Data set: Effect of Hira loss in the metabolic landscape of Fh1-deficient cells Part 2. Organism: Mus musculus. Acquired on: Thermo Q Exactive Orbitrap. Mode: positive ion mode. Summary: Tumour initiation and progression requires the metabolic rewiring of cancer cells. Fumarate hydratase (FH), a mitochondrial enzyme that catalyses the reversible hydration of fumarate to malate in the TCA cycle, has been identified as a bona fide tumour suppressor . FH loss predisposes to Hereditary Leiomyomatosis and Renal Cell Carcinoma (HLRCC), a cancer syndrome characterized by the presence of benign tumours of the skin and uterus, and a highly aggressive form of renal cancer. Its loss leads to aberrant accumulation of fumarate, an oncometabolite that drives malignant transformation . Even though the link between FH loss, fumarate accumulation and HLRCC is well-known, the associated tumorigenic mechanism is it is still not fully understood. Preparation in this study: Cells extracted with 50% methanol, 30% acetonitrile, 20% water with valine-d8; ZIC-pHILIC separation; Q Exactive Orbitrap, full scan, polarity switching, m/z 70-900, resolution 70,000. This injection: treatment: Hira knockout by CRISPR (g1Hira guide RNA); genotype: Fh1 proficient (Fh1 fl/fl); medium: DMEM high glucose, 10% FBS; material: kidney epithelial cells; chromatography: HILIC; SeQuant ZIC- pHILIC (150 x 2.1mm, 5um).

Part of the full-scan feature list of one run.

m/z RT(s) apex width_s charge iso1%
350.987 1104 1.7e5 5 - -
332.162 1104 1.5e5 27 - -
412.848 1104 1.1e5 18 - -
441.188 1105 2.2e5 32 - -
212.103 1108 1.1e5 10 - -
372.830 1109 2.0e5 13 - -
428.796 1109 1.2e5 9 - -
98.984 1117 8.9e5 27 - -
146.980 1117 1.6e5 135 - -
329.025 1117 9.7e4 17 - -
157.170 1118 2.8e5 145 - -
242.878 1119 1.9e5 24 - -
180.904 1119 1.8e5 45 - -
220.896 1122 1.0e5 33 - -
282.871 1122 9.8e4 33 - -
202.886 1123 1.3e5 32 - -
98.984 1129 8.6e5 18 - -
186.912 1131 2.5e5 74 - -
226.904 1133 2.1e5 51 - -
318.900 1134 7.9e5 5 - -
340.882 1134 7.5e5 5 - -
296.918 1134 5.1e5 5 - -
252.928 1134 3.1e5 5 - -
212.033 1134 1.4e5 11 - -
350.987 1134 9.8e4 10 - -
111.067 1136 1.2e5 94 - -
266.897 1137 1.2e5 43 - -
204.922 1137 1.0e5 68 - -
127.075 1138 9.9e4 69 - -
425.214 1141 9.6e4 84 - -
114.091 1142 1.2e6 101 - -
404.236 1145 1.4e5 114 - -
212.178 1145 9.6e4 29 - -
179.107 1146 9.6e4 64 - -
274.910 1147 6.6e5 5 - -
318.900 1147 3.2e5 5 - -
290.884 1147 3.0e5 5 - -
340.882 1147 2.7e5 8 - -
296.918 1147 2.6e5 5 - -
160.901 1147 2.0e5 8 - -
146.925 1147 1.6e5 6 - -
273.167 1147 1.4e5 8 - -
296.051 1147 1.0e5 66 - -
168.069 1147 1.0e5 11 - -
88.076 1151 6.4e5 33 - -
98.984 1152 8.8e5 20 - -
164.930 1152 4.8e5 89 - -
212.011 1152 1.1e5 60 - -
202.922 1154 1.3e5 117 - -
212.127 1154 1.3e5 49 - -
186.944 1156 1.7e5 92 - -
100.112 1156 1.1e5 94 - -
184.073 1158 3.0e5 168 - -
130.050 1158 1.1e5 121 - -
112.087 1158 1.1e5 136 - -
180.964 1160 2.1e5 96 - -
162.076 1160 1.0e5 112 - -
212.105 1163 3.6e5 119 - -
212.081 1164 1.5e5 63 - -
226.937 1164 1.1e5 74 - -
357.253 1164 1.1e5 66 - -
127.075 1165 1.1e5 66 - -
220.177 1168 1.3e5 101 - -
262.907 1170 1.0e5 89 - -
308.091 1174 1.1e5 143 - -
142.948 1175 3.9e5 157 - -
88.076 1177 7.2e5 14 - -
236.113 1177 1.7e5 190 - -
212.081 1178 1.7e5 22 - -
223.096 1178 1.4e5 219 - -
212.178 1178 1.1e5 19 - -
830.944 1179 1.1e5 17 - -
135.102 1180 5.8e5 437 - -
158.165 1182 1.7e5 64 - -
288.225 1184 3.4e5 227 - -
102.055 1187 1.2e5 241 - -
98.984 1189 9.1e5 62 - -
280.163 1189 1.0e5 59 - -
139.018 1192 1.8e5 147 - -
212.118 1195 1.3e5 20 - -
374.063 1195 1.1e5 82 - -
212.124 1196 1.1e5 13 - -
212.180 1197 1.3e5 29 - -
212.081 1198 1.8e5 19 - -
656.252 1201 1.1e5 32 - -
114.091 1202 1.2e6 19 - -
270.148 1203 1.3e5 57 - -
212.125 1203 1.2e5 14 - -
200.172 1205 3.8e5 243 - -
212.012 1205 1.3e5 19 - -
141.091 1205 1.1e5 228 - -
275.103 1205 1.1e5 87 - -
159.065 1206 9.5e4 204 - -
315.158 1207 2.7e5 71 - -
372.066 1209 1.3e5 114 - -
445.165 1210 3.7e5 73 1 20
220.938 1210 1.2e5 84 - -
423.183 1211 3.2e5 62 - -
212.081 1216 1.8e5 45 - -
382.200 1216 1.4e5 55 - -
